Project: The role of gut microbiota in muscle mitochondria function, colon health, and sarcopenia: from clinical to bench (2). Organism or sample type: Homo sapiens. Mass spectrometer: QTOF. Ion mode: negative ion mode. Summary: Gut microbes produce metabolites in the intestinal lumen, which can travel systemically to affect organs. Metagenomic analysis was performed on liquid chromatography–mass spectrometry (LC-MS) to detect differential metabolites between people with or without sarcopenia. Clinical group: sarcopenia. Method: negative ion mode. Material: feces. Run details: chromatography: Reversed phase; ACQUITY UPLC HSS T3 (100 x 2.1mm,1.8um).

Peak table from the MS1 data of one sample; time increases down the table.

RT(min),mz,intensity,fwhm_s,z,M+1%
5.52,275.176,6.1e2,2,-,-
5.52,378.154,5.5e2,4,-,-
5.52,413.166,5.0e2,3,-,-
5.52,233.165,5.0e2,2,-,-
5.52,611.377,4.6e2,2,-,-
5.52,303.172,4.4e2,2,-,-
5.52,363.145,4.2e2,2,-,-
5.52,261.169,4.2e2,7,-,-
5.52,607.311,4.1e2,2,-,-
5.52,259.154,3.3e2,7,-,-
5.52,351.138,3.0e2,2,-,-
5.54,376.103,1.1e3,6,-,-
5.54,315.160,1.0e3,5,-,-
5.54,349.084,3.9e2,4,-,-
5.54,307.165,3.3e2,5,-,-
5.54,110.984,2.3e2,3,-,-
5.55,405.264,1.3e3,3,1,29
5.55,441.240,4.0e2,3,-,-
5.55,609.327,4.9e2,10,-,-
5.55,191.035,4.2e2,3,-,-
5.55,674.338,3.9e2,4,-,-
5.56,258.819,4.6e2,39,-,-
5.56,268.954,3.1e2,7,-,-
5.57,611.343,9.8e2,5,1,43
5.59,224.826,4.2e2,40,-,-
5.59,371.186,4.2e2,5,-,-
5.59,138.019,3.3e2,4,-,-
5.59,201.889,2.5e2,4,-,-
5.60,203.832,7.5e2,37,-,-
5.60,273.076,5.5e2,2,-,-
5.60,445.189,4.1e2,3,-,-
5.61,403.269,9.2e2,7,-,-
5.61,335.195,5.2e2,2,-,-
5.61,253.827,4.3e2,16,-,-
5.61,170.885,4.3e2,17,-,-
5.61,241.144,4.1e2,54,-,-
5.61,249.977,2.3e2,6,-,-
5.62,194.928,9.8e2,101,-,-
5.62,197.118,4.1e2,2,-,-
5.62,255.160,3.2e2,9,-,-
5.63,220.846,5.1e2,39,-,-
5.63,417.320,3.4e2,7,-,-
5.64,127.113,8.9e2,38,-,-
5.64,172.994,8.8e2,4,-,-
5.64,256.822,5.6e2,39,-,-
5.64,981.016,3.3e2,12,-,-
5.64,143.991,2.6e2,4,-,-
5.65,345.227,7.0e2,3,-,-
5.65,194.955,4.0e2,9,-,-
5.66,420.165,1.3e3,3,-,-
5.66,327.218,2.6e2,2,-,-
5.67,375.180,7.0e2,4,-,-
5.67,625.337,3.7e2,2,-,-
5.67,271.154,2.9e2,2,-,-
5.69,593.367,3.7e2,2,-,-
5.69,467.276,2.5e2,3,-,-
5.70,391.247,6.4e2,2,-,-
5.70,273.170,4.8e2,3,-,-
5.70,245.895,4.4e2,28,-,-
5.71,440.275,7.9e2,2,-,-
5.71,413.256,7.8e2,3,-,-
5.71,641.320,5.2e2,12,-,-
5.72,407.279,5.8e2,7,-,-
5.72,637.321,3.0e2,2,-,-
5.73,403.924,8.8e2,3,-,-
5.73,115.040,3.5e2,3,-,-
5.73,268.953,3.5e2,2,-,-
5.74,611.342,1.3e3,4,1,44
5.74,401.927,8.6e2,3,-,-
5.74,674.333,5.0e2,3,-,-
5.74,609.326,4.3e2,6,-,-
5.74,639.337,3.9e2,3,-,-
5.74,119.051,3.9e2,3,-,-
5.75,364.940,9.7e2,4,-,-
5.75,366.938,7.1e2,3,-,-
5.75,218.079,6.9e2,3,-,-
5.75,286.102,5.1e2,2,-,-
5.75,183.139,4.9e2,6,-,-
5.75,121.029,4.7e2,2,-,-
5.75,222.831,4.5e2,10,-,-
5.75,313.110,4.1e2,6,-,-
5.75,220.094,3.9e2,2,-,-
5.75,153.868,2.7e2,4,-,-
5.75,160.110,4.9e2,3,-,-
5.76,129.092,1.3e3,32,-,-
5.76,134.894,6.0e2,24,-,-
5.76,363.941,3.2e2,10,-,-
5.78,641.352,5.2e2,4,-,-
5.78,249.111,3.0e2,3,-,-
5.79,371.189,8.4e2,7,-,-
5.79,254.948,3.1e2,4,-,-
5.80,187.101,3.9e2,3,-,-
5.82,197.931,3.1e2,13,-,-
5.83,429.194,3.6e2,3,-,-
5.84,514.891,3.6e2,42,-,-
5.84,119.037,2.6e2,4,-,-
5.85,253.123,1.2e3,3,-,-
5.85,319.095,1.0e3,3,-,-
5.85,189.056,7.7e2,3,-,-
5.85,107.050,6.5e2,3,-,-
5.85,195.768,3.8e2,2,-,-
5.85,418.114,3.5e2,2,-,-
5.85,415.049,3.5e2,2,-,-
5.85,470.275,3.3e2,2,-,-
5.85,443.256,8.4e2,3,-,-
5.85,487.304,3.2e2,3,-,-
5.85,165.056,3.0e2,2,-,-
5.86,301.071,1.3e3,3,-,-
5.86,342.098,1.1e3,4,-,-
5.87,513.341,4.0e2,2,-,-
5.89,329.232,8.5e2,4,-,-
5.89,401.086,4.7e2,2,-,-
5.90,188.137,7.2e2,27,-,-
5.91,183.140,2.9e2,4,-,-
5.91,634.888,2.6e2,4,-,-
5.92,409.164,4.5e2,2,-,-
5.92,103.977,3.4e2,9,-,-
5.92,981.015,3.2e2,14,-,-
5.93,597.354,1.2e3,3,-,-
5.93,624.373,1.1e3,4,1,41
5.93,257.176,7.0e2,6,-,-
5.93,313.144,4.5e2,2,-,-
5.93,179.841,3.4e2,18,-,-
5.93,125.874,3.2e2,9,-,-
5.93,215.165,2.6e2,6,-,-
5.94,599.353,6.5e2,3,-,-
5.95,268.953,3.1e2,16,-,-
5.95,313.995,2.6e2,3,-,-
5.95,645.302,4.0e2,2,-,-
5.96,311.998,3.6e2,16,-,-
5.97,203.832,5.7e2,71,-,-
5.98,201.834,1.0e3,53,-,-
5.98,222.831,4.6e2,8,-,-
5.99,198.907,6.4e2,94,-,-
5.99,566.295,4.6e2,2,-,-
5.99,255.159,3.2e2,8,-,-
6.00,257.082,7.1e2,4,-,-
6.00,256.821,4.4e2,37,-,-
6.00,217.850,4.2e2,44,-,-
6.00,269.137,2.6e2,5,-,-
6.00,983.990,3.5e2,11,-,-
6.01,464.301,4.4e2,3,-,-
6.02,397.204,1.1e3,5,-,-
6.02,261.162,3.8e2,5,-,-
6.03,515.266,4.4e2,3,-,-
6.03,177.845,3.4e2,16,-,-
6.05,255.159,2.8e2,6,-,-
6.05,354.009,1.2e3,4,-,-
6.05,330.086,1.0e3,3,-,-
6.05,389.985,7.9e2,3,-,-
6.05,356.006,7.7e2,3,-,-
6.05,391.981,7.1e2,3,-,-
6.05,239.092,5.2e2,3,-,-
6.06,167.144,7.6e2,4,-,-
6.07,404.098,1.1e3,3,-,-
6.07,341.102,7.2e2,3,-,-
6.07,407.279,5.6e2,5,-,-
6.08,319.165,3.8e2,5,-,-
6.09,641.334,8.9e2,3,-,-
6.09,405.263,6.6e2,4,-,-
6.09,253.827,3.4e2,11,-,-
6.09,441.240,3.2e2,2,-,-
6.09,495.330,8.0e2,3,-,-
6.09,471.288,3.9e2,2,-,-
6.09,447.274,3.9e2,3,-,-
6.09,363.942,2.8e2,5,-,-
6.10,492.280,8.3e2,4,-,-
6.10,489.306,4.9e2,3,-,-
6.10,268.954,4.0e2,4,-,-
6.10,172.883,2.9e2,5,-,-
6.10,215.164,2.8e2,5,-,-
6.11,371.189,7.8e2,3,-,-
6.11,222.831,3.7e2,4,-,-
6.12,465.261,5.9e2,6,-,-
6.13,473.326,9.2e2,3,-,-
6.14,171.102,3.9e2,6,-,-
6.14,127.113,3.1e2,3,-,-
6.14,223.840,6.7e2,67,-,-
6.14,503.300,5.8e2,4,-,-
6.14,194.956,4.2e2,74,-,-
6.15,158.846,3.4e2,3,-,-
6.16,143.991,3.3e2,10,-,-
6.17,301.118,9.0e2,3,-,-
6.17,103.977,3.1e2,11,-,-
6.18,298.144,6.1e2,3,-,-
6.18,367.224,4.3e2,8,-,-
6.19,363.941,3.1e2,4,-,-
6.19,224.827,4.3e2,35,-,-
6.19,625.337,3.6e2,4,-,-
6.20,141.093,4.3e2,3,-,-
6.20,258.819,4.2e2,40,-,-
6.21,241.144,5.1e2,36,-,-
6.21,243.160,3.9e2,31,-,-
6.21,319.165,2.5e2,4,-,-
6.22,211.095,1.0e3,3,-,-
6.22,287.081,6.6e2,3,-,-
6.22,166.866,4.2e2,47,-,-
6.23,159.045,1.3e3,4,-,-
6.24,204.030,9.2e2,3,-,-
6.24,393.266,6.7e2,2,-,-
6.24,222.831,5.5e2,19,-,-
6.24,394.243,6.0e2,8,-,-
6.24,253.827,2.6e2,4,-,-
6.24,172.883,2.5e2,3,-,-
6.25,299.186,4.5e2,5,-,-
6.25,145.865,2.6e2,4,-,-
6.26,611.341,4.7e2,4,-,-
6.27,609.327,4.8e2,9,-,-
6.27,197.930,3.1e2,7,-,-
6.28,257.175,4.2e2,25,-,-
6.29,183.103,5.3e2,3,-,-
6.29,139.113,3.1e2,2,-,-
6.29,520.908,3.1e2,4,-,-
6.30,983.989,3.3e2,27,-,-
6.32,307.165,3.5e2,6,-,-
6.33,215.165,3.9e2,8,-,-
6.34,477.285,3.9e2,3,-,-
6.34,329.232,3.4e2,5,-,-
6.35,182.930,3.3e2,5,-,-
6.36,399.220,1.0e3,5,-,-
6.36,179.841,3.9e2,16,-,-
6.36,103.977,3.3e2,5,-,-
6.37,487.340,3.5e2,2,-,-
6.38,177.845,3.3e2,4,-,-
6.39,517.315,4.9e2,3,-,-
6.39,463.304,4.8e2,3,-,-
6.39,493.314,3.2e2,3,-,-
6.40,327.217,4.4e2,4,-,-
6.40,81.954,3.8e2,10,-,-
6.40,200.137,2.9e2,3,-,-
6.41,589.300,3.7e2,3,-,-
6.41,319.165,3.3e2,13,-,-
6.42,593.332,1.1e3,33,1,35
6.42,145.865,3.3e2,8,-,-
6.43,192.958,9.8e2,104,-,-
6.43,141.128,9.0e2,38,-,-
6.44,206.975,3.0e2,5,-,-
6.44,101.002,2.8e2,4,-,-
6.44,270.974,2.8e2,5,-,-
6.44,218.006,2.7e2,5,-,-
6.45,375.183,3.9e2,5,-,-
6.45,241.793,3.6e2,17,-,-
6.46,413.199,5.6e2,4,-,-
6.47,449.289,2.8e2,3,-,-
6.48,487.341,9.3e2,3,-,-
6.48,509.346,3.9e2,6,-,-
6.49,336.123,6.8e2,3,-,-
6.49,407.279,5.4e2,15,-,-
6.50,517.315,1.1e3,3,1,32
6.54,110.984,3.4e2,8,-,-
6.54,469.225,3.3e2,3,-,-
6.54,227.128,4.7e2,7,-,-
6.54,206.975,3.3e2,4,-,-
6.55,136.891,4.0e2,11,-,-
6.55,253.827,2.7e2,4,-,-
6.56,399.180,4.7e2,4,-,-
6.56,315.180,4.4e2,2,-,-
6.56,183.140,2.8e2,3,-,-
6.57,362.160,1.1e3,3,-,-
6.57,335.142,5.0e2,2,-,-
6.58,524.155,7.5e2,3,-,-
6.58,224.826,3.7e2,42,-,-
6.59,490.264,7.9e2,4,-,-
6.59,418.213,6.4e2,4,-,-
6.59,173.013,4.7e2,90,-,-
6.59,420.229,4.0e2,2,-,-
6.59,983.990,3.9e2,64,-,-
6.60,143.991,4.0e2,15,-,-
6.60,114.934,3.1e2,6,-,-
6.61,363.941,3.4e2,22,-,-
6.61,200.137,3.2e2,4,-,-
6.61,153.869,3.0e2,5,-,-
6.61,197.930,2.6e2,3,-,-
6.62,321.206,1.1e3,3,-,-
6.63,484.300,6.5e2,4,-,-
6.63,609.327,5.2e2,6,-,-
6.63,187.134,3.2e2,5,-,-
6.63,611.341,6.8e2,5,1,45
6.63,327.217,2.6e2,4,-,-
6.64,329.232,7.1e2,9,-,-
6.64,575.357,3.9e2,2,-,-
6.65,449.290,5.5e2,6,-,-
6.65,189.861,3.0e2,5,-,-
6.66,405.263,9.3e2,5,-,-
6.67,389.268,5.2e2,5,-,-
6.67,258.818,2.6e2,2,-,-
6.67,283.152,2.6e2,3,-,-
6.68,473.302,9.9e2,3,-,-
6.68,277.033,4.5e2,2,-,-
6.68,500.320,3.8e2,2,-,-
6.68,441.240,2.9e2,3,-,-
6.68,275.035,1.0e3,3,-,-
6.68,387.967,6.3e2,3,-,-
6.68,199.902,3.6e2,4,-,-
6.70,443.255,5.3e2,2,-,-
6.70,298.144,4.2e2,3,-,-
6.70,241.145,2.9e2,6,-,-
6.71,623.344,2.8e2,5,-,-
6.71,634.888,2.5e2,6,-,-
6.72,240.924,3.8e2,3,-,-
6.72,217.850,3.4e2,9,-,-
6.72,326.013,2.7e2,2,-,-
6.73,243.160,7.7e2,4,-,-
6.73,625.358,7.4e2,5,1,40
6.73,375.183,7.3e2,6,-,-
6.73,158.939,2.7e2,2,-,-
6.75,317.066,5.6e2,11,-,-
6.75,371.188,3.4e2,3,-,-
6.75,197.930,3.1e2,6,-,-
6.76,259.190,4.6e2,2,-,-
6.76,268.953,4.0e2,54,-,-
6.78,515.267,6.8e2,4,-,-
6.78,498.288,2.7e2,3,-,-
6.78,463.305,6.7e2,4,-,-
6.78,981.015,3.0e2,11,-,-
6.80,182.929,3.1e2,2,-,-
6.81,473.325,7.4e2,3,-,-
6.81,537.289,4.9e2,5,-,-
6.82,195.933,9.3e2,29,-,-
6.82,101.002,2.5e2,6,-,-
6.83,353.232,4.3e2,3,-,-
6.83,158.939,3.3e2,5,-,-
6.84,387.970,5.5e2,2,-,-
6.85,312.106,7.7e2,2,-,-
6.85,389.967,5.2e2,3,-,-
6.85,258.819,4.2e2,13,-,-
6.86,391.284,1.1e3,10,-,-
6.86,329.232,5.5e2,4,-,-
6.86,309.130,4.7e2,2,-,-
6.86,483.205,3.4e2,2,-,-
6.87,293.175,1.2e3,3,-,-
6.87,199.902,5.0e2,19,-,-
6.87,432.260,3.9e2,3,-,-
6.87,369.173,3.6e2,2,-,-
6.87,451.060,3.1e2,2,-,-
6.87,143.991,3.0e2,17,-,-
6.88,216.880,9.7e2,46,-,-
6.88,393.276,5.6e2,44,-,-
6.88,520.327,3.6e2,3,-,-
6.88,407.279,1.1e3,9,-,-
6.88,189.861,3.4e2,3,-,-
6.88,469.225,3.1e2,6,-,-
6.89,211.947,9.0e2,63,-,-
6.89,114.934,4.1e2,11,-,-
6.89,206.975,2.9e2,3,-,-
6.90,335.185,5.3e2,2,-,-
6.90,119.037,2.4e2,6,-,-
6.90,521.343,2.2e2,3,-,-
6.91,197.905,9.9e2,61,-,-
6.91,210.949,9.1e2,59,-,-
6.91,471.240,7.8e2,5,-,-
6.91,311.185,3.6e2,2,-,-
6.91,217.850,3.0e2,5,-,-
6.92,417.321,9.2e2,54,-,-
6.92,187.134,5.8e2,3,-,-
6.92,507.330,5.0e2,21,-,-
6.93,479.300,5.1e2,4,-,-
6.93,255.159,4.2e2,14,-,-
6.93,197.962,2.9e2,11,-,-
6.93,499.916,2.5e2,5,-,-
6.95,197.930,3.4e2,9,-,-
6.96,297.149,9.7e2,3,-,-
6.96,360.144,9.0e2,3,-,-
6.96,218.876,6.7e2,23,-,-
6.97,465.319,8.0e2,5,-,-
6.97,448.306,4.5e2,2,-,-
6.97,189.861,3.0e2,6,-,-
6.98,364.938,3.0e2,7,-,-
6.98,256.821,2.8e2,9,-,-
6.99,175.052,9.6e2,3,-,-
6.99,110.984,3.4e2,12,-,-
7.00,285.076,7.8e2,3,-,-
7.00,285.206,3.7e2,2,-,-
7.00,209.904,2.7e2,5,-,-
7.02,172.883,4.7e2,48,-,-
7.03,145.865,3.2e2,12,-,-
7.03,405.261,6.7e2,3,-,-
7.04,319.165,5.9e2,12,-,-
7.04,495.367,5.1e2,3,-,-
7.04,241.793,4.3e2,25,-,-
7.04,269.176,3.2e2,3,-,-
7.04,572.343,2.6e2,3,-,-
7.05,511.362,4.1e2,10,-,-
7.05,101.002,3.3e2,9,-,-
7.05,634.888,2.5e2,5,-,-
7.06,410.230,1.1e3,6,-,-
7.06,220.845,3.1e2,5,-,-
7.06,194.956,2.8e2,4,-,-
7.07,451.305,1.2e3,3,1,32
7.07,155.144,7.7e2,38,-,-
7.08,591.316,8.4e2,5,-,-
7.08,485.301,3.8e2,3,-,-
7.08,449.326,8.4e2,3,-,-
7.08,407.279,7.0e2,3,-,-
7.09,405.240,6.4e2,8,-,-
7.09,429.283,6.3e2,7,-,-
7.09,553.319,3.6e2,2,-,-
7.09,512.322,2.8e2,2,-,-
7.11,110.984,4.0e2,20,-,-
7.11,509.308,3.0e2,7,-,-
